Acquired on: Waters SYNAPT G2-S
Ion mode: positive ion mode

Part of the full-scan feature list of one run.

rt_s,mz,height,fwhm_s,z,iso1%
798,704.5496,8.4e2,12,-,-
798,816.5332,8.3e2,36,-,-
802,806.5017,9.1e2,53,-,-
802,370.3538,6.5e2,33,-,-
810,767.5292,1.8e3,26,-,-
814,133.0630,1.7e3,29,-,-
814,127.9794,1.7e3,29,-,-
814,113.9402,1.3e3,20,-,-
814,154.9668,1.1e3,12,-,-
819,221.8937,5.5e2,22,-,-
819,160.9641,5.4e2,45,-,-
823,273.8547,1.6e3,12,-,-
823,197.9169,1.5e3,25,-,-
823,239.8878,1.4e3,17,-,-
823,200.8570,1.3e3,17,-,-
823,229.8602,9.3e2,32,-,-
823,211.8930,8.8e2,17,-,-
823,225.9111,8.1e2,33,-,-
823,240.8859,7.1e2,20,-,-
823,104.0087,5.9e2,28,-,-
823,155.9738,3.9e2,28,-,-
827,185.8845,1.5e3,32,-,-
827,293.8532,1.5e3,20,-,-
827,237.8659,5.7e2,24,-,-
827,144.9918,3.0e2,25,-,-
831,135.9921,1.8e3,57,-,-
831,214.8954,7.5e2,32,-,-
831,145.9296,7.2e2,41,-,-
831,104.9582,4.7e2,36,-,-
831,290.8336,4.4e2,43,-,-
831,219.8606,3.6e2,43,-,-
831,406.7898,3.0e2,41,-,-
836,295.8353,1.6e3,56,-,-
836,219.9281,1.3e3,53,-,-
836,138.9633,9.6e2,56,-,-
836,136.4626,8.6e2,37,-,-
836,363.7871,7.4e2,28,-,-
836,260.8876,7.3e2,45,-,-
836,355.8023,5.1e2,36,-,-
836,180.4251,5.0e2,33,-,-
836,102.4560,4.4e2,17,-,-
836,128.9512,4.2e2,45,-,-
836,127.4573,4.0e2,16,-,-
836,378.7801,3.7e2,48,-,-
836,189.9351,3.6e2,53,-,-
836,171.9928,3.2e2,33,-,-
836,183.9593,3.2e2,24,-,-
836,464.7418,2.9e2,61,-,-
836,180.9167,2.7e2,43,-,-
836,204.3961,2.5e2,16,-,-
836,201.4026,2.3e2,33,-,-
839,172.8617,1.7e3,56,-,-
839,412.7601,1.3e3,52,-,-
839,192.9319,9.9e2,15,-,-
839,173.8692,9.9e2,32,-,-
839,263.8644,9.0e2,20,-,-
839,260.8622,7.1e2,33,-,-
839,189.9438,7.0e2,28,-,-
839,185.8929,6.3e2,45,-,-
839,226.3927,6.1e2,36,-,-
839,112.9774,6.0e2,56,-,-
839,182.9319,4.8e2,48,-,-
839,289.9033,3.3e2,48,-,-
839,170.8666,3.0e2,28,-,-
839,313.8462,2.9e2,28,-,-
839,155.9603,2.6e2,43,-,-
839,302.8576,2.6e2,35,-,-
839,239.9563,2.4e2,35,-,-
839,334.8126,2.4e2,36,-,-
839,461.7361,2.2e2,52,-,-
843,210.4077,1.0e3,20,2,39
843,280.8677,6.3e2,35,-,-
843,171.4195,5.8e2,28,-,-
843,248.3576,5.3e2,20,-,-
843,233.8784,5.2e2,28,-,-
843,331.8839,4.7e2,45,-,-
843,238.9347,4.5e2,48,-,-
843,224.9077,4.4e2,43,-,-
843,253.8536,4.2e2,36,-,-
843,219.4130,4.1e2,33,-,-
843,308.8674,3.7e2,25,-,-
843,257.8849,3.2e2,40,-,-
843,314.8404,3.1e2,32,-,-
843,193.9393,3.0e2,56,-,-
843,276.3563,2.5e2,33,-,-
843,251.8668,2.4e2,40,-,-
843,190.8728,2.3e2,28,-,-
843,330.8471,1.9e2,25,-,-
847,303.8824,1.8e3,43,-,-
847,348.8857,1.3e3,56,-,-
847,240.3908,9.8e2,36,-,-
847,210.9372,7.2e2,60,-,-
847,259.8922,6.1e2,40,-,-
847,216.9319,5.8e2,36,-,-
847,309.8532,5.6e2,40,-,-
847,149.9614,5.3e2,23,-,-
847,413.7560,4.7e2,25,-,-
847,215.8638,4.1e2,45,-,-
847,205.4151,4.1e2,25,-,-
847,324.8317,3.9e2,40,-,-
